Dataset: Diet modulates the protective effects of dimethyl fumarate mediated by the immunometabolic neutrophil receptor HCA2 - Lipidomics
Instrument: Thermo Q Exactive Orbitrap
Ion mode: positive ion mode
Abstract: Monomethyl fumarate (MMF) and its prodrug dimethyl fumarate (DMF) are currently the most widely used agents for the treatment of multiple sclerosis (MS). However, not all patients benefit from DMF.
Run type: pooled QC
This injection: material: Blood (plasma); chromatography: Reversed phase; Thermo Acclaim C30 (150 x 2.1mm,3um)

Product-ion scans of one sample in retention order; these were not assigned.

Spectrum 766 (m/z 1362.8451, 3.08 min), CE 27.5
309.2803/100% 133.0867/99% 184.0738/92% 104.1073/48% 310.2852/32%
1284.0323/27% 853.8468/24% 732.9180/21% 966.4376/21% 413.8360/18%

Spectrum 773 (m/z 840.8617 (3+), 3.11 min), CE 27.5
309.2796/100% 310.2830/18% 177.1127/17% 283.1764/7% 496.3439/5%
327.2018/4% 287.1504/4% 239.1502/4% 195.1235/4% 175.0970/4%
419.2297/4% 375.2036/4% 371.2298/3% 415.2564/3%

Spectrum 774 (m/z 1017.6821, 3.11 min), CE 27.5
184.0740/100% 104.1073/23% 496.3414/16% 478.3309/5% 522.3575/4%
86.0966/3%

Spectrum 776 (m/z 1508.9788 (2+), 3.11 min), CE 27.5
518.3237/100% 459.2496/57% 1013.6586/13% 510.3582/4%

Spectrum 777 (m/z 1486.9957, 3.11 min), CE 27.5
496.3415/100% 184.0739/69% 104.1073/66% 478.3310/19%

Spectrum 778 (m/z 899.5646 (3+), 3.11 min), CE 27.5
309.2797/100% 310.2832/14% 283.1762/6% 327.2019/5% 239.1497/5%
371.2292/4% 243.1231/3% 415.2569/3% 463.2551/3% 287.1501/3%
265.2535/3% 375.2022/2% 195.1225/2% 419.2307/2%

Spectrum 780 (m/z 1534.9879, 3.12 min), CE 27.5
459.2497/100% 518.3232/97% 544.3391/42% 485.2650/38% 146.9822/19%
519.3242/14% 509.2638/7% 460.2524/7% 568.3351/5% 459.1878/5%
1013.6453/4% 339.2877/4% 1025.2715/4% 163.6598/4%

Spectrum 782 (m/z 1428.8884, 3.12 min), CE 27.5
309.2804/100% 133.0864/74% 587.5070/42% 828.2130/38% 961.4792/37%
393.9790/33% 1090.2452/32% 142.8659/30%

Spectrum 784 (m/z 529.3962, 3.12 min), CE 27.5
184.0741/100% 104.1074/4% 86.0967/4%

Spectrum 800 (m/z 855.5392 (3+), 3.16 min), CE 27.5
309.2797/100% 177.1127/15% 310.2831/15% 327.2019/6% 283.1761/6%
239.1498/5% 331.1779/4% 419.2306/3% 371.2290/3% 463.2550/3%
375.2028/3% 287.1496/3% 221.1390/3% 415.2563/3%

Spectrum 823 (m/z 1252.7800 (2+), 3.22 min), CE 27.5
309.2800/100% 310.2846/28% 1533.5554/18% 1046.1720/16% 2015.9259/16%
1479.3258/16% 1543.5906/15% 443.1993/11% 443.5241/11% 265.9339/11%
177.1147/9% 216.8851/9%

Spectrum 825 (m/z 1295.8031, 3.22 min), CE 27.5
104.1074/100% 309.2796/34% 133.0866/33% 91.9542/33% 91.9479/24%
184.0734/17% 459.2502/14% 518.3239/14% 485.2630/13% 724.9256/10%
363.9767/10% 105.1195/9%

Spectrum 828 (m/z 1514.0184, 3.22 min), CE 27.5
104.1074/100% 184.0740/93% 496.3419/69% 522.3585/29% 497.3446/25%
523.3600/15% 478.3271/13% 459.2487/7% 258.1130/6% 1065.2698/6%
185.0768/6% 504.3399/6% 544.3397/5% 142.7570/5%

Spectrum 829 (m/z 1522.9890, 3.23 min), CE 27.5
459.2488/100% 518.3221/89% 519.3250/22% 460.2550/22% 1417.1880/22%
798.8777/21% 513.0552/19% 906.8229/19% 151.4376/17% 256.5356/17%
298.1218/16% 175.0644/16% 126.7538/15% 197.9857/15%

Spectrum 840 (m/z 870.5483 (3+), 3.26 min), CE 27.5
309.2798/100% 310.2832/18% 283.1762/5% 239.1483/4% 327.2023/4%
307.2651/4% 371.2292/3% 375.2028/3% 243.1235/3% 221.1392/3%
331.1764/3% 419.2293/3% 199.0968/3% 287.1494/3%

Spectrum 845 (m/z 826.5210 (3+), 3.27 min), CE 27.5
309.2798/100% 310.2826/19% 177.1126/16% 283.1757/8% 239.1491/7%
327.2016/5% 307.2639/4% 175.0969/4% 221.1393/4% 195.1232/4%
331.1769/4% 419.2311/4% 243.1230/3% 287.1506/3%

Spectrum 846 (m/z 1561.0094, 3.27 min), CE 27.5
485.2655/100% 544.3395/78% 459.2494/46% 518.3243/40% 146.9818/5%
544.4186/4% 485.1920/4% 1297.4196/3% 708.4033/3% 1021.8359/3%
318.5862/2% 549.2234/2% 495.2366/2% 291.7270/2%

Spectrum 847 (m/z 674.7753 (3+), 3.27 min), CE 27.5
309.2798/100% 283.2636/24% 177.1128/22% 310.2824/18% 184.0741/17%
155.0702/5% 175.0964/4% 283.1761/4% 463.2521/3% 327.2021/3%
265.2525/3% 221.1393/3% 419.2297/3% 239.1506/3%

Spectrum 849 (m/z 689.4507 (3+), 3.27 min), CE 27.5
309.2798/100% 310.2832/18% 177.1126/17% 283.2646/17% 327.2034/5%
283.1759/5% 175.0967/4% 239.1490/4% 221.1390/3% 371.2295/3%
375.2024/3% 195.1224/3% 459.2807/2% 419.2291/2%

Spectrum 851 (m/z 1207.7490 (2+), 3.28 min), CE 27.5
309.2799/100% 675.3538/20% 519.2543/19% 389.5723/19% 241.6680/13%
174.9191/12%

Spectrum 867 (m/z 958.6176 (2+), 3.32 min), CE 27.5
309.2796/100% 133.0864/44% 177.1126/14% 310.2828/5% 137.0597/4%
155.0699/3% 283.1767/3% 463.2540/3% 419.2274/3% 375.2037/2%
175.0975/2% 371.2315/2% 239.1509/2%

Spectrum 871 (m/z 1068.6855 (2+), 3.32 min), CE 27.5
309.2799/100% 546.3489/65% 486.2695/64% 184.0740/58% 487.2722/56%
485.2657/56% 545.3417/44% 547.3549/43% 544.3389/32% 523.3604/28%
522.3558/28% 488.2725/24% 177.1122/12% 310.2819/8%

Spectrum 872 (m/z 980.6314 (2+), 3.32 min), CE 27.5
309.2797/100% 310.2830/20% 177.1127/12% 137.0596/3% 327.2033/3%
155.0701/3% 283.1761/3% 175.0965/2% 221.1396/2% 353.3074/2%

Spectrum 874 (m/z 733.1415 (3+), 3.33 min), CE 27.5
309.2797/100% 177.1127/14% 310.2831/12% 283.1753/4% 371.2294/3%
327.2026/3% 221.1387/3% 239.1494/3% 155.0702/3% 175.0965/2%
415.2552/2%

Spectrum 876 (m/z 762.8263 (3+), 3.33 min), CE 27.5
309.2796/100% 310.2829/17% 177.1127/16% 283.1763/4% 371.2272/3%
327.2008/3% 175.0969/3% 239.1497/3% 221.1386/2% 459.2834/2%
415.2560/2%

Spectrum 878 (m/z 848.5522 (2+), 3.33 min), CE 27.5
309.2796/100% 133.0864/77% 177.1127/23% 131.0709/7% 419.2293/6%
310.2823/6% 283.1764/5% 155.0703/5% 175.0966/5% 137.0597/5%
327.2036/5% 199.0966/4% 371.2300/4% 287.1492/4%

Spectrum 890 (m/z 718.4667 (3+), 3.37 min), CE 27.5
309.2798/100% 310.2831/21% 177.1128/15% 283.1752/4% 175.0972/3%
327.2022/3% 371.2268/3% 239.1503/3% 221.1389/3% 155.0701/3%
415.2565/2%

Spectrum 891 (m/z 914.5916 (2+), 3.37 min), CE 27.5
309.2797/100% 133.0864/43% 177.1127/14% 310.2833/5% 131.0707/4%
155.0707/4% 137.0602/3% 175.0969/3% 419.2300/3% 327.2012/3%
239.1494/3% 507.2840/3% 283.1755/3% 221.1383/2%

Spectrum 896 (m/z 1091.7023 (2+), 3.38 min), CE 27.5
309.2797/100% 485.2652/55% 511.2822/45% 570.3545/44% 310.2821/39%
544.3417/34% 177.1130/8% 2101.2048/7% 699.8252/7% 377.8347/7%
1639.4752/7% 184.0739/6% 197.9589/4% 242.4787/4%

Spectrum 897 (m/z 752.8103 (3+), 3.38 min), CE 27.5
309.2796/100% 177.1131/26% 310.2846/22% 239.1499/8% 287.1515/7%
283.1767/7% 283.2657/6% 327.2014/6% 1441.6416/6% 155.0700/5%
625.5463/5% 678.1620/5% 307.6806/4% 365.3197/4%

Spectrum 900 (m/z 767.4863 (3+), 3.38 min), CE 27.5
309.2798/100% 310.2832/14% 177.1120/13% 1833.4364/8% 563.3359/7%
1231.2388/7% 311.2886/6% 239.1484/5% 195.1232/5% 281.5157/4%

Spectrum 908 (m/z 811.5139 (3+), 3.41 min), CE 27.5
309.2800/100% 310.2849/14% 177.1131/8% 283.1759/6% 1952.0792/6%
239.1507/6% 309.3135/5% 1446.3257/5% 1098.7708/5% 466.7187/5%
287.1497/4% 221.1382/4% 327.2029/4% 218.0339/4%

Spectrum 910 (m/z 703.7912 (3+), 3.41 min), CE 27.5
309.2798/100% 310.2831/18% 177.1127/15% 283.1756/4% 175.0966/4%
415.2555/3% 221.1387/3% 239.1494/3% 327.2028/3% 155.0701/3%
283.2644/2%

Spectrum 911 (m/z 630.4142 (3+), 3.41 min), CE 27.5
309.2789/100% 133.0864/49% 283.2644/27% 310.2814/22% 177.1119/21%
1759.7793/14% 1075.9833/13% 1712.8915/13% 645.0381/12% 1019.7910/12%
740.7343/11% 756.2311/11% 463.3872/11% 483.6209/10%

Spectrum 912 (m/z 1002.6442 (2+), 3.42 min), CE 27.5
309.2796/100% 177.1128/10% 310.2831/4% 353.3076/3% 419.2287/2%

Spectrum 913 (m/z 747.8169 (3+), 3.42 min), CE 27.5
309.2795/100% 310.2829/19% 177.1128/15% 283.2633/6% 327.2016/3%
283.1757/3% 221.1384/3% 175.0965/3% 371.2293/2% 155.0703/2%
415.2557/2% 239.1500/2%

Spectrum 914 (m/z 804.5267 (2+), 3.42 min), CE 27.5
133.0864/100% 309.2797/99% 177.1127/34% 131.0708/8% 111.0444/8%
155.0710/7% 239.1487/7% 175.0969/7% 283.1755/6% 327.2016/6%
199.0975/6% 310.2833/6% 137.0603/6% 113.0600/6%

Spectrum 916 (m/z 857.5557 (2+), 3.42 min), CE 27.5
283.2641/100% 133.0864/31% 177.1130/8% 309.2807/5% 283.1777/3%
375.2019/3% 175.0967/3% 541.1964/2%

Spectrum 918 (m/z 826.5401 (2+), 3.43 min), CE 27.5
309.2798/100% 133.0864/83% 177.1128/26% 310.2827/21% 283.1764/8%
283.2631/8% 131.0706/7% 155.0709/7% 239.1489/6% 175.0971/6%
327.2017/6% 371.2296/5% 287.1504/4% 137.0597/4%

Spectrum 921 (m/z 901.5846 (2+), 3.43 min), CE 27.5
283.2641/100% 133.0863/29% 284.2669/19% 177.1122/8% 309.2808/6%
283.2314/3% 1487.4165/3% 821.6343/3% 546.6490/2% 283.2963/2%
131.0705/2% 401.7446/2% 175.0972/2% 199.0975/2%

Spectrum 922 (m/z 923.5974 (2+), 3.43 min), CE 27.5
283.2639/100% 133.0864/24% 309.2806/7% 177.1122/6% 283.2320/4%
607.3336/4% 440.2502/3% 368.8564/3% 284.2713/3% 131.0705/3%
265.1623/2%

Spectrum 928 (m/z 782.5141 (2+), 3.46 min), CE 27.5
133.0864/100% 309.2797/82% 177.1128/30% 310.2834/18% 283.2637/10%
155.0711/9% 239.1502/7% 131.0704/7% 175.0971/7% 111.0444/7%
327.2002/7% 283.1760/6% 134.0897/6% 287.1492/5%

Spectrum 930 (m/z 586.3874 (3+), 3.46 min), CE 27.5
527.2566/100% 133.0861/15% 283.2643/14% 760.0585/13% 749.3252/11%
281.2271/10% 736.7328/10% 744.2010/10% 272.7244/9% 328.5323/8%
180.8568/6% 167.9396/6% 123.5340/5%

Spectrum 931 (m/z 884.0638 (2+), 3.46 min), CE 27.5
309.2797/100% 133.0864/46% 177.1131/11% 310.2833/6% 155.0703/5%
131.0701/5% 283.1761/4% 137.0598/4% 419.2283/3% 327.2018/3%
175.0968/3% 239.1506/3% 243.1239/3% 287.1490/2%

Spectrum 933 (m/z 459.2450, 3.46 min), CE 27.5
459.2496/100% 91.9523/65% 146.9825/46% 89.0599/36% 313.2741/32%
309.2799/17% 133.0861/14% 411.2156/14% 265.0733/12%

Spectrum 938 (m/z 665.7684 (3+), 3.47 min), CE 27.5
283.2646/100% 177.1125/17% 309.2785/17% 778.1294/17% 1066.7618/17%
1023.7008/14% 352.3389/13% 612.0196/11% 288.0423/10% 321.1687/9%
204.8238/9% 200.2695/7% 155.2360/7% 174.5378/7%

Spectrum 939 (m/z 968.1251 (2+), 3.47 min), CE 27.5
283.2648/100% 133.0858/42% 309.2800/23% 1599.8289/20% 701.8572/19%
521.3602/17% 284.2657/15% 401.0975/15% 342.4367/14% 302.5408/13%
268.7743/13% 218.1091/12% 154.3176/10%

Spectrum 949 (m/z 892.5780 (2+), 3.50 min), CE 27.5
309.2798/100% 133.0864/29% 177.1128/10% 310.2828/4% 283.1769/3%
155.0709/3% 131.0709/3% 175.0970/3% 375.2034/3% 221.1386/2%
327.2027/2% 239.1491/2%

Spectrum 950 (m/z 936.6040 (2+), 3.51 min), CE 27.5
309.2798/100% 133.0864/29% 177.1128/9% 310.2826/4% 131.0707/3%
283.1764/3% 419.2305/2% 331.1760/2% 137.0595/2% 327.2029/2%
221.1388/2%

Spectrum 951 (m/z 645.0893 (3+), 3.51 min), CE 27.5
309.2797/100% 133.0863/39% 310.2831/15% 177.1122/11% 1791.3043/5%
283.1761/5% 155.0698/5% 239.1495/5% 946.4631/4% 716.4247/4%
135.1167/4% 440.6245/3% 175.0968/3% 329.5236/3%

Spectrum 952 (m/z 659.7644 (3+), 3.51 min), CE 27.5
309.2795/100% 177.1127/16% 310.2842/10% 283.1768/4% 239.1495/3%
195.1235/3% 371.2289/3% 265.2541/3% 327.2011/3% 137.0597/2%
1663.6261/2% 175.0976/2% 419.2340/2% 243.1247/2%

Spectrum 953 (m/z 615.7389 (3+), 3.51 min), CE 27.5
309.2797/100% 557.1642/60% 133.0865/44% 310.2842/13% 1478.5217/12%
788.5804/11% 283.2630/11% 177.1117/11% 442.8618/9% 407.9209/9%
419.2336/8% 366.5661/8% 245.2753/8% 241.8174/8%

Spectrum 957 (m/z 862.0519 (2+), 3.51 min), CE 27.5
309.2796/100% 133.0864/42% 177.1128/12% 310.2838/4% 155.0700/4%
137.0596/4% 283.1765/3% 175.0967/3% 131.0703/3% 239.1493/3%
199.0971/2% 375.2015/2% 371.2269/2%

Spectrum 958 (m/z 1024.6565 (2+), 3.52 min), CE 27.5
309.2796/100% 177.1126/6% 1661.3085/4% 421.7894/3% 310.2840/3%
409.5720/3% 200.2321/3% 193.8310/2% 165.9403/2% 180.1577/2%

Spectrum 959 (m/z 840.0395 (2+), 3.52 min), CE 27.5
309.2797/100% 133.0863/55% 310.2826/20% 177.1128/17% 131.0708/6%
155.0703/6% 239.1496/4% 283.1761/4% 327.2038/4% 175.0966/3%
463.2569/3% 137.0597/3% 134.0893/3% 371.2278/3%

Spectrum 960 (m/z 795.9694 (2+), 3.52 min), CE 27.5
309.2797/100% 133.0864/92% 177.1128/31% 131.0706/8% 155.0705/7%
111.0444/7% 375.2038/6% 137.0599/6% 113.0596/6% 239.1498/6%
221.1389/6% 331.1772/5% 327.2039/5% 175.0965/5%

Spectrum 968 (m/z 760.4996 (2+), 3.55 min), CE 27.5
133.0864/100% 309.2795/88% 177.1127/26% 111.0446/10% 155.0707/9%
131.0706/8% 283.1767/8% 137.0602/7% 310.2824/7% 113.0600/6%
175.0968/6% 287.1489/6% 239.1500/6% 243.1234/5%

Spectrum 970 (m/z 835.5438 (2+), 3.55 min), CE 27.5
283.2640/100% 133.0864/24% 177.1125/6% 309.2811/4% 287.1507/3%
283.2320/3% 284.2674/3% 375.2065/3% 573.7440/3% 1260.8530/2%
137.0598/2% 310.2845/2%

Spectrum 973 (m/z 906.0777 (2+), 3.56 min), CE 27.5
309.2796/100% 133.0863/32% 310.2833/20% 177.1129/8% 175.0966/5%
131.0703/4% 287.1509/2% 772.6383/2% 1716.3104/2% 551.3123/2%
155.0699/2% 331.1774/2% 462.6976/2%

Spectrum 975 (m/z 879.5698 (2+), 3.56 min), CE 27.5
283.2639/100% 133.0863/21% 309.2793/8% 1102.0907/5% 239.8334/5%
177.1125/5% 589.1277/5% 178.8973/4% 193.3029/3% 173.0534/3%
150.5546/3%

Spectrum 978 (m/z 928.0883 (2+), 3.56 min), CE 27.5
309.2796/100% 133.0864/31% 177.1122/8% 924.5935/4% 283.1793/4%
310.2820/4% 443.0059/4% 131.0705/4% 1055.5475/4% 440.5057/4%
783.9747/4% 239.1479/3% 418.9641/3% 173.9339/2%

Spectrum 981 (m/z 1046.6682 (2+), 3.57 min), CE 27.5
309.2787/100% 288.6089/13% 193.2397/11% 177.1127/10% 152.0090/9%

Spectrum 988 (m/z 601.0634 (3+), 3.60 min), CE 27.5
309.2794/100% 133.0857/40% 1099.0902/16% 177.1125/13% 844.0646/13%
463.5872/13% 532.8950/12% 453.4183/12% 345.1004/11% 367.4935/11%
250.5846/11% 315.9269/11% 276.3194/11% 231.7365/10%

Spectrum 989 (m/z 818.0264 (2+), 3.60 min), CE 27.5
309.2796/100% 133.0864/39% 310.2831/22% 177.1125/12% 155.0706/4%
137.0602/4% 131.0706/3% 419.2324/3% 375.2029/3% 283.1766/3%
175.0967/3% 327.2026/3% 287.1499/3% 134.0895/3%

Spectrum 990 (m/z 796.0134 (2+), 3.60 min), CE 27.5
309.2796/100% 133.0864/42% 177.1127/12% 310.2834/5% 155.0702/4%
283.1755/3% 111.0440/3% 239.1496/3% 137.0596/3% 131.0703/3%
331.1764/3% 375.2047/3% 419.2302/3% 113.0595/2%

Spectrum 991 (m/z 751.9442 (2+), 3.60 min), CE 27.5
133.0863/100% 309.2795/92% 177.1126/21% 131.0705/10% 155.0711/9%
111.0445/8% 137.0602/7% 113.0605/6% 287.1509/6% 283.1768/5%
175.0976/5% 239.1503/5% 199.0975/4% 195.1241/4%

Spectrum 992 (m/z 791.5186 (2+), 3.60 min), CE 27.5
283.2639/100% 133.0863/24% 177.1122/9% 284.2672/5% 131.0706/4%
283.2317/4% 830.4286/4% 375.2047/4% 410.6763/3% 309.2795/3%
287.1497/3% 523.9324/3% 598.1359/3% 403.0223/3%

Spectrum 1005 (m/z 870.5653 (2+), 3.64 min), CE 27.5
309.2796/100% 133.0864/26% 177.1128/7% 310.2827/5% 131.0706/3%
137.0601/2% 419.2285/2% 283.1766/2% 155.0708/2% 327.2031/2%

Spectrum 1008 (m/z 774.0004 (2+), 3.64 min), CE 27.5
309.2798/100% 133.0865/40% 177.1126/10% 310.2827/7% 155.0708/4%
131.0702/4% 331.1770/4% 111.0440/3% 113.0596/3% 199.0964/3%
137.0598/3% 283.1769/3% 375.2025/3% 327.2024/3%

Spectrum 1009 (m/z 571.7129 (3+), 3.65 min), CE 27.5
512.2842/100% 511.2795/18% 184.0739/14% 146.9811/7% 673.1313/7%
745.9196/7% 309.2808/6% 224.9318/5% 133.0857/5% 285.7560/5%
134.7638/4%

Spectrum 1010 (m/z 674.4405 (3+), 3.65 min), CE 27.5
309.2797/100% 614.1828/59% 310.2835/17% 177.1124/12% 615.1885/11%
555.1702/5% 327.2029/5% 629.3322/4% 239.1485/4% 221.1396/3%
155.0698/3% 277.7750/3% 229.7436/3% 216.8290/2%

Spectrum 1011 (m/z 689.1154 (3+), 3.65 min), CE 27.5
309.2794/100% 310.2827/10% 177.1125/9% 1354.7202/6% 1093.1836/5%
1471.5853/5% 1258.1835/5% 1421.3009/5% 467.1240/5% 507.8808/4%
175.0979/4% 358.9565/4% 405.8794/4% 351.6777/4%

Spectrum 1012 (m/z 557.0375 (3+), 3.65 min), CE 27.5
676.6489/100% 1048.0304/100% 459.8985/85% 1481.1812/82% 655.1047/79%
413.8217/73% 280.7277/69% 276.9455/64% 324.8591/62% 295.0656/59%
215.4538/58% 220.1998/58% 218.3049/50% 173.4989/47%

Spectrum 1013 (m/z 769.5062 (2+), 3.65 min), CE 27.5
283.2639/100% 133.0862/35% 284.2674/13% 177.1129/11% 137.0611/9%
1302.9568/6% 116.1286/6% 971.4741/6% 283.2328/6% 148.2400/5%
247.2512/5% 256.4541/5% 183.6111/5%

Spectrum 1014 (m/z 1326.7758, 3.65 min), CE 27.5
91.9501/100% 133.0865/46% 111.0446/18% 979.2796/15% 884.8264/15%
590.3718/14% 335.2851/14% 113.0779/14% 104.1076/13% 107.9734/12%

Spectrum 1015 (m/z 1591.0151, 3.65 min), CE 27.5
877.4567/100% 426.7762/87% 371.2115/71% 207.2809/67% 226.8548/59%
163.4122/57% 112.1028/43% 139.5959/41%

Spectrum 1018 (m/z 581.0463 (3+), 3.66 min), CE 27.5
309.2793/100% 133.0858/58% 660.4332/39% 184.0737/31% 208.3900/27%
187.7000/26% 179.2187/25% 184.2076/24% 179.3768/23% 171.0600/21%
146.6340/21%

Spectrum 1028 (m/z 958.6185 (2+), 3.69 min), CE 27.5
309.2798/100% 133.0863/31% 310.2833/15% 177.1121/11% 311.2957/9%
1667.1582/6% 733.4995/4% 247.6908/3% 137.0599/3% 150.9207/3%
155.0712/3%

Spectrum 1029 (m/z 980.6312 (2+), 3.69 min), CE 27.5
309.2801/100% 1280.5664/12% 1338.3594/12% 212.0575/8% 147.2171/7%
145.7216/6%

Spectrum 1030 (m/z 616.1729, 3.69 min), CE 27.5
616.1793/100% 557.1653/29% 91.9508/3% 89.0602/2% 309.2788/2%
133.0865/2% 557.0790/1% 61.9067/1%

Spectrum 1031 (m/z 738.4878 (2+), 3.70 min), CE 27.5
309.2796/100% 133.0864/42% 177.1128/11% 310.2825/6% 111.0445/5%
155.0705/4% 199.0973/4% 137.0601/4% 287.1501/4% 239.1496/4%
195.1237/3% 375.2024/3% 243.1236/3% 113.0598/3%

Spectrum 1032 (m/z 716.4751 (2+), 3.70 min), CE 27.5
309.2796/100% 133.0864/46% 177.1127/16% 310.2822/7% 111.0445/6%
155.0708/6% 137.0604/4% 287.1497/4% 199.0971/4% 375.2026/4%
195.1236/4% 239.1500/4% 131.0704/3% 331.1764/3%

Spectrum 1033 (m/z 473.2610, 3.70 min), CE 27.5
473.2649/100% 146.9827/48% 91.9518/26% 327.2899/21% 381.8857/12%
292.9691/11% 156.9457/9% 112.1421/8%

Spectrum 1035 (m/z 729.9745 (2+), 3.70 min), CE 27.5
309.2797/100% 133.0864/52% 177.1128/12% 111.0442/7% 155.0708/5%
137.0602/4% 131.0708/4% 287.1496/4% 310.2832/4% 199.0975/3%
243.1236/3% 113.0606/3% 331.1780/3% 283.1751/3%

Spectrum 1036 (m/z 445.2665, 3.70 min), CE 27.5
91.9537/100% 445.2704/60% 91.9474/28% 387.0257/17% 359.0305/16%
125.1000/14% 64.9827/13%

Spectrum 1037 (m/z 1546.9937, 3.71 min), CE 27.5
1373.7207/100% 547.4959/76% 764.7673/75% 560.9739/62% 309.1814/60%
248.4097/55% 144.0443/41% 133.1454/36% 138.2435/34% 138.9291/33%

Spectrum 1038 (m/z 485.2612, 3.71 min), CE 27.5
91.9507/100% 485.2650/96% 104.1074/67% 146.9820/47% 386.0934/33%
316.2643/31% 98.9885/25% 88.1228/24%

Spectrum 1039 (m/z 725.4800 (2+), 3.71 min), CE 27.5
283.2639/100% 133.0865/46% 772.2242/18% 309.2815/17% 131.3418/16%
190.5611/16% 209.9958/15% 142.3831/13% 102.4069/13%

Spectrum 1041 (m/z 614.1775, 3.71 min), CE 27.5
614.1824/100% 555.1707/23% 91.9524/10% 359.1604/5% 185.9013/4%
97.0681/4% 171.0076/3% 176.8242/3% 89.0601/3%

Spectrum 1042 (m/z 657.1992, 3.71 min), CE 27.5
616.1791/100% 557.1648/13% 657.2034/3% 91.9523/2%

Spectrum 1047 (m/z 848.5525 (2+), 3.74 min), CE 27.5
309.2796/100% 133.0863/25% 177.1125/9% 310.2824/5% 131.0698/2%
331.1777/2% 287.1497/2% 375.2042/2% 283.1749/2% 419.2289/2%
137.0598/2%
